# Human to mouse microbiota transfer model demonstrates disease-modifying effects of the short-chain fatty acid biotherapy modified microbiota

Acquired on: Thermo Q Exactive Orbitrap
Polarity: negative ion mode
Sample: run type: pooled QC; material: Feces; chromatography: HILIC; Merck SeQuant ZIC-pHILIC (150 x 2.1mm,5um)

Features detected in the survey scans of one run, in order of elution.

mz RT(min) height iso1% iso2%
407.8966 16.14 5.3e4 - -
116.9284 16.14 4.4e4 - -
180.0041 16.15 1.5e5 - -
246.0731 16.15 1.4e5 - -
235.9630 16.15 1.2e5 - -
281.0306 16.15 1.0e5 - -
303.0128 16.15 7.5e4 - -
325.9484 16.15 5.9e4 - -
178.0508 16.15 5.6e4 - -
190.9728 16.15 4.6e4 - -
195.9691 16.17 1.8e5 - -
307.9507 16.17 9.3e4 - -
154.9472 16.17 7.8e4 - -
269.0878 16.17 6.0e4 - -
409.0991 16.17 5.8e4 - -
283.9318 16.17 5.5e4 - -
346.9767 16.17 4.9e4 - -
219.0620 16.19 2.5e5 - -
301.9331 16.19 9.8e4 - -
137.9907 16.19 9.6e4 - -
260.0256 16.19 8.3e4 29 -
500.2357 16.19 7.7e4 37 -
516.3293 16.20 1.3e5 - -
200.9419 16.20 8.3e4 - -
742.4968 16.20 5.8e4 - -
140.0005 16.22 6.3e4 - -
164.9392 16.22 6.1e4 - -
281.0043 16.22 4.9e4 - -
140.0346 16.22 4.5e4 - -
542.1916 16.23 7.2e4 - -
333.0590 16.25 2.0e5 - -
173.9573 16.25 5.1e4 - -
761.4570 16.25 4.5e4 - -
608.0522 16.25 4.4e4 - -
741.4957 16.26 2.3e5 - -
166.9956 16.28 9.2e4 - -
222.0228 16.28 5.7e4 - -
522.9909 16.28 5.6e4 - -
483.0022 16.30 8.9e4 - -
323.1461 16.30 5.1e4 - -
507.0142 16.30 5.0e4 - -
529.0074 16.30 4.5e4 - -
501.0100 16.30 4.4e4 - -
95.9855 16.31 1.0e5 - -
489.0151 16.31 9.1e4 - -
208.9345 16.31 7.8e4 - -
142.9629 16.31 7.8e4 - -
260.1248 16.33 1.7e5 - -
445.0285 16.33 9.5e4 - -
551.0169 16.33 5.5e4 - -
588.9642 16.33 4.9e4 - -
232.1300 16.36 1.6e5 15 -
346.8446 16.36 5.0e4 - -
160.9492 16.38 3.6e5 - -
282.9060 16.39 6.2e4 - -
145.0022 16.39 6.0e4 - -
264.9086 16.41 6.8e4 - -
565.0095 16.41 5.3e4 - -
280.8723 16.42 6.9e4 - -
235.9525 16.42 6.8e4 - -
240.8896 16.42 5.5e4 - -
543.0286 16.44 6.0e4 - -
535.2896 16.46 2.3e5 28 31
237.9885 16.46 1.6e5 - -
346.1253 16.46 9.9e4 - -
256.9195 16.47 5.4e4 - -
199.0010 16.47 5.4e4 - -
408.9908 16.47 5.2e4 - -
259.9703 16.49 8.0e4 - -
191.0196 16.49 6.0e4 - -
242.9908 16.50 8.3e4 - -
306.0495 16.50 7.7e4 - -
103.9988 16.52 2.0e5 - -
238.9102 16.53 2.8e5 - -
387.0095 16.53 1.9e5 - -
96.9569 16.53 1.4e5 - -
356.9990 16.53 1.2e5 - -
96.9841 16.53 5.4e4 - -
513.8143 16.53 5.0e4 - -
256.9080 16.53 4.5e4 - -
180.9308 16.55 2.2e5 - -
478.8249 16.55 1.3e5 - -
358.8710 16.55 1.1e5 - -
170.9967 16.55 9.2e4 - -
600.7993 16.55 4.9e4 - -
356.1280 16.55 4.5e4 - -
336.8882 16.57 3.5e5 - -
168.9905 16.57 3.1e5 - -
434.8641 16.57 2.6e5 - -
198.9172 16.57 2.2e5 - -
254.8746 16.57 2.0e5 - -
652.7967 16.57 1.6e5 - -
103.0035 16.57 1.4e5 - -
214.8826 16.57 1.2e5 - -
548.8070 16.57 1.1e5 - -
196.9504 16.57 1.0e5 - -
280.0353 16.57 6.4e4 - -
194.9280 16.57 4.9e4 - -
203.0670 16.58 2.9e5 - -
216.9163 16.58 1.7e5 - -
554.8205 16.58 1.7e5 - -
510.8566 16.58 1.3e5 - -
196.8946 16.58 1.1e5 - -
159.9651 16.58 1.1e5 - -
352.8527 16.58 9.5e4 - -
334.8793 16.58 9.5e4 - -
750.7714 16.58 5.8e4 - -
415.8378 16.58 5.5e4 - -
524.8026 16.58 5.1e4 - -
766.7413 16.58 5.0e4 - -
469.1946 16.58 4.5e4 - -
300.0960 16.58 4.4e4 - -
202.1194 16.60 1.8e5 - -
134.9254 16.60 1.4e5 - -
570.7883 16.60 1.4e5 - -
196.9257 16.60 1.3e5 - -
690.7450 16.60 8.7e4 - -
198.9052 16.60 8.4e4 - -
696.7547 16.60 6.8e4 - -
308.0574 16.60 6.2e4 - -
254.9129 16.61 3.1e5 - -
456.8458 16.61 2.3e5 - -
236.9022 16.61 1.9e5 - -
450.8297 16.61 1.7e5 - -
390.8997 16.61 1.4e5 - -
494.7934 16.61 1.3e5 - -
174.9178 16.61 1.1e5 - -
266.9672 16.61 8.5e4 - -
439.0953 16.61 6.6e4 - -
297.2429 16.61 6.6e4 - -
608.8343 16.61 5.8e4 - -
526.8241 16.61 5.6e4 - -
294.9272 16.61 4.5e4 - -
152.9863 16.61 4.5e4 - -
272.0886 16.61 4.5e4 - -
265.1473 16.61 4.4e4 - -
96.9808 16.63 2.8e5 - -
96.9746 16.63 2.5e5 - -
532.8382 16.63 2.4e5 - -
576.8016 16.63 1.5e5 - -
428.8490 16.63 8.5e4 - -
272.9470 16.63 6.8e4 - -
158.9251 16.63 5.6e4 - -
352.8896 16.63 4.9e4 - -
562.8020 16.63 4.5e4 - -
660.7777 16.63 4.5e4 - -
412.8829 16.64 3.7e5 - -
98.9737 16.64 2.7e5 - -
232.8922 16.64 2.2e5 - -
472.8125 16.64 1.4e5 - -
318.8771 16.64 1.4e5 - -
646.7821 16.64 9.8e4 - -
232.9026 16.64 9.6e4 - -
614.7512 16.64 8.7e4 - -
236.8735 16.64 7.3e4 - -
272.9234 16.64 6.7e4 - -
132.9462 16.64 6.3e4 - -
454.8375 16.64 6.3e4 - -
516.8163 16.64 5.5e4 - -
589.8088 16.64 5.4e4 - -
417.0197 16.64 5.3e4 - -
649.7900 16.64 5.1e4 - -
788.7199 16.64 4.9e4 - -
574.7935 16.64 4.7e4 - -
584.7833 16.64 4.3e4 - -
139.9754 16.66 1.7e5 - -
138.9470 16.66 1.5e5 - -
630.8142 16.66 1.4e5 - -
592.7690 16.66 1.4e5 - -
114.9361 16.66 1.1e5 - -
674.7755 16.66 9.6e4 - -
549.3032 16.66 7.0e4 - -
712.7264 16.66 6.7e4 - -
404.0526 16.66 6.0e4 - -
453.8348 16.66 5.9e4 - -
543.8268 16.66 5.2e4 - -
133.0234 16.67 2.8e5 - -
132.9936 16.67 2.8e5 - -
282.0198 16.67 2.5e5 - -
587.0278 16.67 1.6e5 - -
275.0215 16.67 1.3e5 - -
330.8694 16.67 1.2e5 - -
685.0028 16.67 7.7e4 - -
228.2047 16.67 5.9e4 - -
551.8118 16.67 5.2e4 - -
300.8679 16.67 5.2e4 - -
602.9951 16.67 4.9e4 - -
152.9361 16.67 4.5e4 - -
184.0014 16.69 2.1e5 - -
668.7653 16.69 1.0e5 - -
312.8614 16.69 9.0e4 - -
598.7805 16.69 7.0e4 - -
366.0444 16.69 6.1e4 - -
464.8261 16.69 6.0e4 - -
316.8310 16.69 5.7e4 - -
220.1466 16.69 5.1e4 - -
476.8185 16.69 4.9e4 - -
252.9731 16.69 4.5e4 - -
319.0431 16.71 3.9e5 - -
89.0243 16.71 2.7e5 - -
